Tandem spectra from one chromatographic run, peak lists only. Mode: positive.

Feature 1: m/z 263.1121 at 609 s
[83.048, 100]  [105.070, 17]  [119.084, 18]  [143.086, 14]
[163.075, 18]  [171.114, 23]  [173.131, 17]  [189.130, 24]
[199.111, 20]  [217.123, 23]

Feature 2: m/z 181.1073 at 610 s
[68.996, 7]  [77.038, 8]  [79.054, 7]  [91.054, 11]
[93.070, 15]  [107.085, 16]  [121.100, 9]  [125.059, 100]
[126.062, 7]  [135.116, 8]

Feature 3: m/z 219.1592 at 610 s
[95.085, 13]  [97.064, 23]  [105.071, 13]  [111.080, 68]
[135.079, 15]  [147.117, 16]  [163.113, 16]  [164.118, 10]
[189.126, 92]  [204.150, 100]

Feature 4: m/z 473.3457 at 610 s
[195.147, 2]  [219.173, 100]  [220.178, 14]  [237.184, 77]
[238.193, 9]  [239.195, 3]  [277.138, 2]

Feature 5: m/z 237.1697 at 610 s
[97.065, 18]  [111.080, 54]  [135.079, 11]  [147.118, 14]
[163.111, 12]  [189.127, 29]  [204.151, 69]  [205.153, 8]
[219.174, 100]  [220.177, 15]

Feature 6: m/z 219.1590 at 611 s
[97.064, 19]  [105.070, 9]  [109.101, 10]  [111.081, 61]
[147.116, 17]  [163.112, 17]  [189.127, 79]  [190.133, 10]
[204.150, 100]  [205.156, 13]

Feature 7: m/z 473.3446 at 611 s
[219.173, 100]  [220.177, 24]  [237.185, 78]  [238.189, 13]

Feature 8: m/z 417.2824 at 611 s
[83.050, 3]  [135.077, 4]  [181.121, 43]  [191.188, 4]
[219.174, 100]  [220.178, 10]  [237.187, 30]  [238.197, 4]
[238.253, 4]

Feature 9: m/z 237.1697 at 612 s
[97.065, 18]  [111.080, 52]  [135.080, 10]  [147.117, 16]
[163.111, 16]  [189.128, 29]  [204.151, 70]  [205.155, 10]
[219.174, 100]  [220.178, 16]

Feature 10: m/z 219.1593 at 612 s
[97.066, 22]  [109.100, 14]  [111.081, 66]  [135.081, 18]
[147.118, 16]  [163.111, 16]  [189.127, 92]  [190.129, 17]
[204.151, 100]  [205.155, 15]

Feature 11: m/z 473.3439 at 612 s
[219.175, 100]  [220.176, 22]  [221.177, 2]  [237.185, 85]
[238.187, 13]  [238.248, 3]

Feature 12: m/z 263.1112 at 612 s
[83.049, 100]  [105.070, 25]  [133.066, 21]  [161.059, 37]
[171.116, 19]  [173.131, 17]  [189.055, 16]  [189.132, 18]
[199.110, 14]  [217.124, 25]

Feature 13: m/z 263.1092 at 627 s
[83.049, 100]  [84.056, 11]  [91.056, 9]  [105.068, 38]
[133.066, 7]  [151.079, 7]  [159.077, 8]  [161.059, 21]
[171.083, 6]  [179.072, 7]

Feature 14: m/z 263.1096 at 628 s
[83.049, 100]  [83.086, 9]  [95.012, 6]  [105.068, 18]
[107.082, 9]  [123.084, 6]  [133.065, 13]  [143.088, 9]
[148.091, 7]  [161.061, 14]

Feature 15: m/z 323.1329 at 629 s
[83.048, 100]  [84.057, 12]  [117.069, 8]  [121.060, 5]
[135.079, 7]  [145.057, 4]  [163.074, 18]  [207.109, 4]
[270.183, 5]

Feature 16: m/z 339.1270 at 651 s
[83.049, 100]  [84.050, 13]  [101.069, 5]  [105.070, 5]
[107.087, 5]  [109.103, 6]  [137.090, 9]  [143.082, 5]
[149.101, 11]  [151.108, 6]

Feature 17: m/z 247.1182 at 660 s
[83.049, 100]  [91.052, 10]  [95.014, 15]  [95.084, 8]
[105.069, 8]  [117.070, 24]  [119.084, 9]  [135.079, 16]
[145.070, 8]  [163.077, 8]

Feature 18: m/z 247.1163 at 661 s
[83.049, 100]  [91.052, 11]  [95.014, 19]  [95.083, 6]
[117.067, 13]  [119.088, 9]  [123.065, 6]  [135.081, 16]
[149.059, 7]  [163.074, 15]

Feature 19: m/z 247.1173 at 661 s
[79.053, 12]  [83.048, 100]  [84.054, 8]  [91.055, 10]
[95.012, 34]  [117.070, 19]  [119.085, 13]  [135.081, 33]
[145.065, 14]  [163.077, 21]

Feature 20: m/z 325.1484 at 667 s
[81.069, 10]  [83.049, 100]  [84.052, 16]  [93.067, 11]
[121.066, 12]  [122.066, 9]  [149.059, 31]  [163.072, 14]
[165.049, 12]  [191.067, 15]

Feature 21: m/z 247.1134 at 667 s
[83.049, 18]  [91.053, 20]  [95.012, 28]  [107.084, 15]
[117.071, 39]  [119.085, 38]  [135.080, 100]  [145.064, 13]
[163.076, 56]  [191.068, 20]

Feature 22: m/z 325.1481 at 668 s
[83.049, 100]  [93.071, 13]  [105.071, 12]  [117.073, 10]
[121.063, 15]  [125.055, 9]  [149.062, 34]  [163.082, 10]
[165.057, 8]  [191.068, 13]

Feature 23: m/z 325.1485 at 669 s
[83.049, 100]  [84.053, 5]  [119.084, 6]  [121.065, 25]
[125.059, 6]  [149.059, 21]  [163.075, 14]  [165.058, 5]
[167.066, 6]  [191.069, 8]

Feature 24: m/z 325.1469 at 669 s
[81.068, 6]  [83.049, 100]  [93.068, 9]  [121.063, 17]
[135.080, 7]  [147.078, 7]  [149.059, 20]  [163.077, 6]
[165.058, 6]  [191.075, 9]

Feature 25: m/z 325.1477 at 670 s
[83.049, 100]  [84.051, 5]  [93.068, 10]  [121.063, 14]
[135.080, 5]  [149.059, 27]  [163.076, 9]  [165.064, 8]
[191.069, 8]  [247.135, 6]

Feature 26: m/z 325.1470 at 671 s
[69.031, 6]  [83.049, 100]  [84.051, 7]  [93.073, 9]
[121.068, 16]  [149.058, 32]  [163.077, 7]  [165.059, 7]
[167.071, 5]  [247.126, 5]

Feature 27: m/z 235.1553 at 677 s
[81.069, 17]  [93.070, 9]  [107.087, 11]  [109.101, 10]
[121.103, 11]  [133.099, 10]  [135.081, 10]  [135.116, 18]
[161.096, 100]  [162.095, 11]

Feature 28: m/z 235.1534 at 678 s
[95.086, 8]  [107.085, 9]  [121.103, 6]  [133.102, 10]
[135.082, 6]  [135.114, 16]  [146.071, 14]  [161.096, 100]
[162.098, 8]  [175.113, 10]

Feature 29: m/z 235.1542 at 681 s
[95.087, 4]  [105.069, 5]  [109.102, 4]  [133.101, 7]
[135.083, 6]  [135.117, 4]  [146.073, 11]  [161.095, 100]
[162.099, 10]  [175.109, 9]

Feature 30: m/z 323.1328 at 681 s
[83.048, 100]  [84.051, 10]  [107.098, 7]  [109.035, 8]
[125.025, 14]  [136.085, 8]  [145.102, 8]  [149.096, 12]
[150.107, 12]  [161.051, 9]

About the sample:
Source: Eremophila maitlandii
Mass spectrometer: micrOTOF-Q II
Study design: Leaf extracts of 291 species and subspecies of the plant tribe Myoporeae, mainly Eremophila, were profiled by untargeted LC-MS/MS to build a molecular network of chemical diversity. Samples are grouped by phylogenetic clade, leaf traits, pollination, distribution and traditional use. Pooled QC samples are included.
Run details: phylogenetic clade: h10; setting: eremean; material: leaf extract
Dataset: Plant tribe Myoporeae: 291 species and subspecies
